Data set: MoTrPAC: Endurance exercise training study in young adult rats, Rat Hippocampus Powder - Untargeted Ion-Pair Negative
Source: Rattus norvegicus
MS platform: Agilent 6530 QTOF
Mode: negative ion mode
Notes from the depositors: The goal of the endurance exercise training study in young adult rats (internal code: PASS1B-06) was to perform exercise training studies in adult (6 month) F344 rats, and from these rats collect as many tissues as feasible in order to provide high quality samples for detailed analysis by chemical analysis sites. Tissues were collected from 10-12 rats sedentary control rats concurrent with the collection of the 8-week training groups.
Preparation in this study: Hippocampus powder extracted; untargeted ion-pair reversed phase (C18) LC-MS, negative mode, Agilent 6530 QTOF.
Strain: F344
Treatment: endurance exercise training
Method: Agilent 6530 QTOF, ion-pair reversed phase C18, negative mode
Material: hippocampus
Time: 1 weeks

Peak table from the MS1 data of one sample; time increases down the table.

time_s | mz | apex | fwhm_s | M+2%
677 | 84.991 | 2.1e3 | 11 | -
677 | 226.995 | 2.0e3 | 25 | -
677 | 1082.168 | 1.4e3 | 5 | -
677 | 206.989 | 1.4e3 | 3 | -
678 | 838.128 | 2.1e3 | 8 | -
678 | 535.084 | 2.1e3 | 5 | -
678 | 161.913 | 1.4e3 | 21 | -
680 | 100.934 | 1.8e3 | 14 | -
681 | 327.196 | 4.8e3 | 28 | -
681 | 116.928 | 1.8e3 | 19 | -
681 | 395.149 | 1.4e3 | 26 | -
681 | 886.060 | 1.3e3 | 8 | -
682 | 999.317 | 2.2e3 | 8 | -
682 | 908.045 | 1.7e3 | 6 | 33
682 | 892.071 | 1.7e3 | 8 | -
682 | 1182.633 | 1.3e3 | 5 | -
682 | 888.013 | 1.2e3 | 7 | -
682 | 1172.143 | 1.2e3 | 7 | -
683 | 982.023 | 2.5e3 | 10 | -
683 | 930.025 | 2.2e3 | 7 | -
683 | 889.030 | 1.4e3 | 6 | -
683 | 1106.275 | 1.3e3 | 7 | -
683 | 804.058 | 1.1e3 | 5 | -
684 | 1084.293 | 1.3e3 | 8 | -
684 | 1015.005 | 1.3e3 | 8 | -
688 | 915.075 | 3.1e3 | 9 | -
688 | 1191.992 | 1.4e3 | 7 | -
689 | 852.084 | 4.5e3 | 8 | 16
689 | 937.059 | 4.1e3 | 6 | 14
689 | 1022.036 | 3.6e3 | 6 | -
689 | 1107.014 | 1.8e3 | 6 | -
690 | 913.915 | 1.2e3 | 5 | -
690 | 1055.348 | 1.2e3 | 5 | -
692 | 402.298 | 3.5e3 | 9 | -
692 | 372.214 | 3.5e3 | 9 | -
692 | 399.323 | 2.9e3 | 10 | -
692 | 1040.040 | 1.9e3 | 9 | -
693 | 339.301 | 2.0e3 | 8 | -
693 | 910.149 | 1.7e3 | 7 | -
693 | 967.051 | 1.2e3 | 9 | -
694 | 366.266 | 4.5e3 | 8 | -
694 | 613.252 | 1.1e3 | 6 | -
695 | 161.913 | 1.8e3 | 11 | -
696 | 612.249 | 1.7e3 | 8 | -
701 | 168.989 | 3.0e3 | 7 | -
701 | 477.185 | 2.7e3 | 9 | -
701 | 131.945 | 1.7e3 | 5 | -
708 | 357.313 | 2.7e3 | 8 | -
709 | 822.134 | 1.8e3 | 6 | -
711 | 259.001 | 1.4e3 | 16 | -
711 | 485.335 | 1.1e3 | 13 | -
714 | 339.302 | 4.0e3 | 13 | -
714 | 180.990 | 1.2e3 | 13 | -
715 | 244.986 | 3.1e3 | 9 | -
718 | 401.899 | 2.2e3 | 34 | -
719 | 276.992 | 1.8e3 | 7 | -
719 | 343.259 | 1.6e3 | 8 | -
719 | 509.190 | 1.5e3 | 9 | -
720 | 486.876 | 1.9e3 | 31 | -
721 | 741.809 | 2.8e3 | 32 | -
724 | 826.787 | 2.7e3 | 27 | -
724 | 316.921 | 2.2e3 | 41 | -
724 | 1081.719 | 2.1e3 | 23 | -
725 | 656.831 | 2.3e3 | 30 | -
725 | 996.742 | 2.1e3 | 28 | -
725 | 357.312 | 2.0e3 | 9 | -
725 | 390.001 | 1.7e3 | 16 | -
726 | 432.272 | 4.7e3 | 10 | -
726 | 571.854 | 2.7e3 | 19 | -
727 | 911.764 | 2.3e3 | 24 | -
727 | 1166.695 | 1.6e3 | 33 | -
728 | 1141.341 | 2.5e3 | 5 | -
728 | 836.149 | 1.8e3 | 8 | -
728 | 305.024 | 1.3e3 | 20 | -
728 | 1163.321 | 1.3e3 | 7 | 64
729 | 141.017 | 1.7e3 | 8 | -
730 | 511.017 | 1.4e3 | 8 | -
730 | 161.915 | 1.4e3 | 4 | -
730 | 595.995 | 1.3e3 | 7 | -
731 | 469.029 | 2.5e3 | 10 | -
731 | 387.027 | 2.3e3 | 10 | -
732 | 551.032 | 1.6e3 | 12 | -
732 | 143.992 | 1.4e3 | 10 | -
732 | 554.009 | 1.2e3 | 10 | -
732 | 474.979 | 1.1e3 | 17 | -
733 | 119.036 | 1.5e3 | 8 | -
734 | 219.979 | 1.4e3 | 8 | -
735 | 430.330 | 2.1e3 | 12 | -
735 | 547.990 | 1.9e3 | 11 | -
735 | 389.242 | 1.8e3 | 6 | -
735 | 665.963 | 1.5e3 | 14 | -
735 | 671.983 | 1.3e3 | 19 | -
735 | 131.945 | 1.3e3 | 24 | -
736 | 545.018 | 2.5e3 | 19 | -
736 | 505.002 | 2.4e3 | 20 | -
736 | 422.999 | 2.3e3 | 17 | -
736 | 627.018 | 2.2e3 | 13 | -
736 | 621.003 | 1.9e3 | 11 | -
736 | 299.007 | 1.4e3 | 14 | -
736 | 425.973 | 1.3e3 | 13 | -
736 | 744.997 | 1.1e3 | 8 | -
736 | 583.963 | 1.9e3 | 5 | -
736 | 456.997 | 1.6e3 | 12 | -
736 | 498.985 | 1.4e3 | 14 | -
736 | 550.964 | 1.1e3 | 20 | -
737 | 507.976 | 1.9e3 | 21 | -
737 | 589.980 | 1.9e3 | 13 | -
737 | 580.989 | 1.6e3 | 11 | -
737 | 623.979 | 1.4e3 | 13 | -
737 | 541.974 | 1.1e3 | 13 | -
738 | 465.987 | 3.3e3 | 16 | -
738 | 381.010 | 2.7e3 | 19 | -
738 | 539.001 | 2.5e3 | 10 | -
738 | 587.006 | 2.3e3 | 22 | -
738 | 217.003 | 2.1e3 | 12 | -
738 | 662.991 | 1.5e3 | 10 | -
738 | 669.009 | 1.4e3 | 19 | -
738 | 580.995 | 1.4e3 | 15 | -
738 | 374.993 | 1.4e3 | 11 | -
738 | 427.354 | 1.3e3 | 13 | -
738 | 383.984 | 1.3e3 | 13 | -
738 | 709.023 | 1.2e3 | 10 | -
739 | 629.994 | 1.4e3 | 18 | -
740 | 310.904 | 1.2e3 | 18 | -
741 | 395.882 | 1.5e3 | 14 | -
741 | 650.815 | 1.2e3 | 13 | -
741 | 468.962 | 1.1e3 | 23 | -
742 | 276.992 | 1.4e3 | 17 | -
743 | 225.927 | 3.5e3 | 16 | -
743 | 592.954 | 1.5e3 | 17 | -
743 | 565.837 | 1.3e3 | 16 | -
743 | 905.746 | 1.2e3 | 20 | -
744 | 480.990 | 1.1e3 | 12 | -
746 | 243.900 | 1.4e3 | 16 | -
746 | 425.970 | 1.3e3 | 5 | -
747 | 414.261 | 2.9e3 | 8 | -
747 | 405.228 | 1.1e3 | 7 | -
748 | 911.471 | 2.1e3 | 5 | -
749 | 924.123 | 1.3e3 | 8 | -
750 | 559.036 | 1.1e3 | 11 | -
752 | 294.984 | 1.6e3 | 7 | -
752 | 879.888 | 1.4e3 | 7 | -
754 | 593.015 | 1.1e3 | 6 | -
756 | 879.392 | 1.3e3 | 10 | -
758 | 484.376 | 1.2e3 | 11 | -
760 | 115.921 | 1.8e3 | 8 | -
765 | 641.039 | 1.2e3 | 5 | -
766 | 597.038 | 1.2e3 | 11 | -
766 | 687.044 | 1.2e3 | 19 | -
766 | 791.049 | 1.1e3 | 7 | -
767 | 597.030 | 1.1e3 | 6 | -
769 | 511.024 | 1.5e3 | 12 | -
769 | 701.037 | 1.5e3 | 14 | -
769 | 725.032 | 1.3e3 | 15 | -
769 | 723.049 | 1.2e3 | 8 | -
770 | 675.020 | 1.4e3 | 8 | -
770 | 474.235 | 1.2e3 | 8 | -
770 | 575.041 | 1.1e3 | 13 | -
771 | 425.338 | 2.0e3 | 7 | -
771 | 571.038 | 1.2e3 | 10 | -
771 | 589.036 | 1.2e3 | 9 | -
772 | 687.034 | 1.4e3 | 8 | -
772 | 669.031 | 1.3e3 | 13 | -
772 | 731.034 | 1.3e3 | 9 | -
773 | 691.043 | 1.7e3 | 18 | -
773 | 623.043 | 1.5e3 | 21 | -
773 | 677.037 | 1.4e3 | 13 | -
773 | 657.028 | 1.2e3 | 6 | -
774 | 231.944 | 2.2e3 | 18 | -
774 | 709.037 | 1.5e3 | 16 | -
774 | 641.034 | 1.3e3 | 10 | -
774 | 805.050 | 1.2e3 | 7 | -
774 | 554.009 | 1.2e3 | 17 | -
775 | 745.033 | 1.3e3 | 8 | -
776 | 619.037 | 1.2e3 | 23 | -
776 | 581.027 | 1.1e3 | 23 | -
777 | 631.037 | 1.5e3 | 8 | -
777 | 651.040 | 1.4e3 | 11 | -
777 | 775.048 | 1.2e3 | 16 | -
777 | 377.190 | 1.2e3 | 20 | -
778 | 723.034 | 1.3e3 | 15 | -
778 | 611.035 | 1.2e3 | 12 | -
779 | 558.328 | 3.0e3 | 7 | -
779 | 597.021 | 1.3e3 | 6 | -
779 | 428.277 | 1.3e3 | 10 | -
779 | 827.037 | 1.2e3 | 12 | -
779 | 647.034 | 1.1e3 | 16 | -
780 | 555.353 | 1.7e3 | 6 | -
780 | 729.038 | 1.7e3 | 10 | -
780 | 643.038 | 1.4e3 | 12 | -
780 | 547.030 | 1.3e3 | 9 | -
780 | 779.043 | 1.3e3 | 13 | -
780 | 747.052 | 1.1e3 | 12 | -
781 | 753.033 | 1.5e3 | 18 | -
781 | 601.029 | 1.3e3 | 8 | -
782 | 549.023 | 2.0e3 | 18 | -
782 | 683.042 | 1.4e3 | 12 | -
782 | 809.032 | 1.1e3 | 12 | -
783 | 749.041 | 1.6e3 | 6 | -
783 | 637.035 | 1.6e3 | 15 | -
